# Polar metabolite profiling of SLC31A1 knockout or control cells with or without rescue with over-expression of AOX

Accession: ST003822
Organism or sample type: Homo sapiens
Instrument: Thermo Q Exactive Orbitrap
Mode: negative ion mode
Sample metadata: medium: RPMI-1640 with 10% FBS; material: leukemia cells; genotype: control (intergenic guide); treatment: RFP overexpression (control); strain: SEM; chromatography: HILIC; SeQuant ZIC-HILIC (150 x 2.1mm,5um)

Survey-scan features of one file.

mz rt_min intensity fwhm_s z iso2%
112.988 8.93 2.8e6 30 - -
85.029 8.93 2.0e6 37 - -
127.004 8.96 8.6e6 21 1 -
174.965 8.96 6.4e6 9 - -
409.100 8.96 5.5e6 33 - -
113.024 8.96 4.7e6 31 - -
99.009 8.96 3.7e6 30 - -
175.038 8.96 2.8e6 19 - -
335.044 8.98 1.8e6 4 - -
175.033 8.98 1.3e7 18 - -
129.019 8.98 6.9e6 24 - -
145.062 8.98 4.5e6 13 - -
175.036 9.01 5.1e6 16 - -
174.961 9.03 4.2e6 7 - -
195.051 9.03 2.6e6 12 - -
111.009 9.06 4.3e6 52 1 -
391.089 9.08 2.4e6 25 - -
406.009 9.08 2.3e6 8 1 -
182.010 9.08 2.2e6 10 - -
131.046 9.08 1.9e6 13 - -
129.019 9.11 9.3e6 6 - -
367.053 9.13 1.2e7 34 1 4
277.057 9.13 1.0e7 35 - -
145.014 9.13 8.5e6 7 - -
247.046 9.13 2.4e6 24 - -
138.020 9.16 4.8e6 10 1 -
175.086 9.16 2.9e6 10 - -
394.966 9.18 2.5e7 3 1 10
257.982 9.18 3.8e6 3 - -
306.986 9.18 3.3e6 3 1 8
385.063 9.21 3.6e6 49 - -
175.018 9.23 4.4e6 9 - -
277.944 9.23 4.0e6 11 1 8
375.038 9.23 2.7e6 19 - -
323.063 9.23 2.7e6 33 - -
305.052 9.23 2.5e6 28 - -
321.047 9.23 2.0e6 22 1 -
174.964 9.23 1.9e6 16 - -
94.981 9.25 5.7e6 131 - -
175.018 9.30 3.7e6 12 1 -
394.966 9.35 9.8e6 3 1 9
257.982 9.35 1.8e6 3 - -
335.063 9.35 2.4e6 13 1 -
99.009 9.35 2.2e6 15 - -
146.046 9.40 7.0e7 12 1 1
128.035 9.40 1.2e7 12 1 -
435.079 9.43 8.8e6 14 1 4
174.041 9.45 4.6e6 10 - -
75.009 9.55 1.4e7 6 1 -
96.970 9.55 6.1e6 15 - -
182.059 9.55 6.0e6 13 1 -
244.059 9.55 3.5e6 11 1 3
89.024 9.55 2.1e6 25 - -
168.043 9.55 1.9e6 13 1 -
132.030 9.58 2.0e6 12 1 -
304.061 9.60 9.9e6 12 1 5
99.009 9.60 2.7e6 4 - -
101.024 9.60 2.1e6 21 - -
503.055 9.63 2.1e7 12 1 8
75.009 9.63 1.2e7 9 - -
506.059 9.63 2.0e6 12 1 8
394.966 9.67 9.8e6 3 1 9
85.030 9.70 2.4e6 9 - -
171.007 9.72 3.1e6 12 - -
146.046 9.75 4.9e6 10 - -
394.966 9.77 2.2e7 3 1 8
145.014 9.77 7.7e6 55 - -
257.982 9.77 4.7e6 3 - -
306.986 9.77 3.5e6 3 1 10
85.030 9.77 3.3e6 4 1 -
275.041 9.77 1.6e6 24 - -
339.058 9.79 1.9e6 14 1 4
209.031 9.80 2.1e7 19 1 -
165.041 9.80 6.2e6 22 1 -
101.024 9.80 4.2e6 12 - -
87.009 9.82 1.8e7 9 1 -
89.024 9.82 2.2e6 28 - -
427.026 9.84 2.5e6 13 - -
99.009 9.85 6.3e6 24 1 -
117.019 9.85 2.8e6 21 1 -
191.020 9.87 6.5e7 22 1 1
147.030 9.87 6.1e7 21 1 1
129.019 9.87 4.7e7 21 1 -
426.023 9.87 2.5e7 13 - -
401.058 9.87 1.1e7 16 1 4
409.044 9.87 1.0e7 13 1 4
427.054 9.87 8.5e6 12 1 5
419.069 9.87 8.5e6 15 1 -
383.048 9.87 6.2e6 16 1 2
85.030 9.87 4.1e6 9 - -
408.048 9.87 2.6e6 12 - -
83.014 9.87 2.3e6 19 - -
391.033 9.89 3.8e6 13 1 -
87.009 9.90 2.0e7 10 - -
164.057 9.90 2.6e6 22 1 -
111.009 9.92 1.2e7 21 1 -
75.009 9.92 5.1e6 6 - -
606.076 9.92 4.8e6 12 - -
138.020 9.95 3.5e6 119 - -
425.039 9.97 4.2e6 12 - -
